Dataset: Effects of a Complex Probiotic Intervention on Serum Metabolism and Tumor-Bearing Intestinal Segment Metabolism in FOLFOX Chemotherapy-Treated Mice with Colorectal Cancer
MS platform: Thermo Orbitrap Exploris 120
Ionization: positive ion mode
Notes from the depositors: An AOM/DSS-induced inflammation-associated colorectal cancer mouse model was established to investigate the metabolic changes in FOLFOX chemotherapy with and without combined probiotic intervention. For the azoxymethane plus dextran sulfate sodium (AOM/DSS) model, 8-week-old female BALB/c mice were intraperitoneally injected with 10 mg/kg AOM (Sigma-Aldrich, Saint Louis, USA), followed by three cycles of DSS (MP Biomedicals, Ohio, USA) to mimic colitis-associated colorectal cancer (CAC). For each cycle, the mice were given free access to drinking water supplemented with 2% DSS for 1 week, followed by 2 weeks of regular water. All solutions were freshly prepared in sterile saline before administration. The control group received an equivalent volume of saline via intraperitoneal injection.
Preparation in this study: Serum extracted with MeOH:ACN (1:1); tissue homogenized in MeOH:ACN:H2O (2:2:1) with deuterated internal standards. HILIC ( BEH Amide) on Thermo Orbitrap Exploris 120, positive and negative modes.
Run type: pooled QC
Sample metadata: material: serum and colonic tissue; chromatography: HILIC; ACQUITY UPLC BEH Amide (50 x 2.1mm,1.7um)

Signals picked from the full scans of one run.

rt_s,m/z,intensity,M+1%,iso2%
155,256.118,9.3e4,-,-
155,147.117,7.5e4,-,-
156,261.217,6.8e5,-,-
156,402.233,1.8e5,-,-
156,570.283,6.2e4,-,-
156,282.222,5.9e4,-,-
157,243.183,2.6e6,-,-
157,270.202,2.0e6,11,-
157,245.180,8.1e5,-,-
157,484.228,9.3e4,-,-
157,113.163,8.2e4,-,-
157,358.168,7.1e4,-,-
157,333.171,6.6e4,-,-
157,571.461,6.0e4,-,-
157,716.551,5.8e4,-,-
157,207.206,5.4e5,-,-
157,170.060,4.0e5,-,-
157,146.060,3.6e5,-,-
157,335.128,3.0e5,-,-
157,249.061,2.3e5,-,-
157,148.133,1.3e5,-,-
157,374.138,1.3e5,-,-
157,408.123,1.0e5,-,-
157,450.244,9.8e4,-,-
157,144.081,6.3e4,-,-
158,89.115,3.6e6,6,-
158,198.974,5.5e5,-,-
158,155.010,3.4e5,-,-
158,342.170,2.4e5,-,-
158,248.043,2.3e5,-,-
158,345.188,1.8e5,-,-
158,174.160,1.4e5,-,-
158,214.948,1.4e5,-,-
158,303.065,9.2e4,-,-
158,251.061,9.2e4,-,-
158,358.036,9.1e4,-,-
158,248.080,8.3e4,-,-
158,232.103,8.0e4,-,-
158,174.128,7.6e4,-,-
158,702.535,7.0e4,-,-
158,227.162,6.8e4,-,-
158,324.051,6.7e4,-,-
158,176.992,6.1e4,-,-
159,167.048,2.7e5,-,-
159,1056.296,7.2e4,-,-
159,564.359,6.2e4,-,-
159,321.112,5.8e4,-,-
159,220.118,2.9e6,8,-
159,247.201,2.0e6,10,-
159,230.242,1.5e6,12,-
159,216.054,7.8e5,-,-
159,222.183,4.0e5,-,-
159,242.100,3.3e5,-,-
159,202.107,3.1e5,-,-
159,352.244,2.9e5,-,-
159,184.097,1.2e5,-,-
159,234.027,1.2e5,-,-
159,126.136,7.7e4,-,-
159,527.434,5.8e4,-,-
160,273.121,3.4e6,10,7
160,261.181,1.3e6,13,-
160,244.221,1.2e6,12,-
160,266.203,1.1e6,10,-
160,209.092,3.5e5,-,-
160,619.287,2.8e5,-,-
160,200.076,2.5e5,-,-
160,282.177,2.0e5,-,-
160,459.250,1.9e5,24,-
160,182.057,1.1e5,-,-
160,299.137,1.0e5,-,-
160,192.065,1.0e5,-,-
161,283.162,6.1e5,-,-
161,338.149,3.8e5,-,-
161,148.114,2.7e5,-,-
161,104.120,2.1e5,-,-
161,149.124,1.7e5,-,-
161,202.155,1.6e5,-,-
161,234.127,1.2e5,-,-
161,165.098,1.2e5,-,-
161,476.277,1.0e5,-,-
161,307.122,9.0e4,-,-
161,176.983,8.2e4,-,-
161,247.176,4.4e5,-,-
161,417.240,2.3e5,27,-
161,292.198,2.2e5,-,-
161,435.250,1.6e5,30,-
161,337.187,7.9e4,-,-
161,191.150,7.1e4,-,-
161,107.967,5.9e4,-,-
161,441.240,5.8e4,-,-
162,176.139,6.8e5,7,-
162,244.177,2.9e5,-,-
162,194.138,2.0e5,-,-
162,200.997,1.7e5,-,-
162,452.277,1.2e5,-,-
162,206.150,9.1e4,-,-
162,393.239,8.9e4,-,-
162,104.992,7.4e4,-,-
163,456.332,3.3e6,26,-
163,202.118,1.0e6,9,-
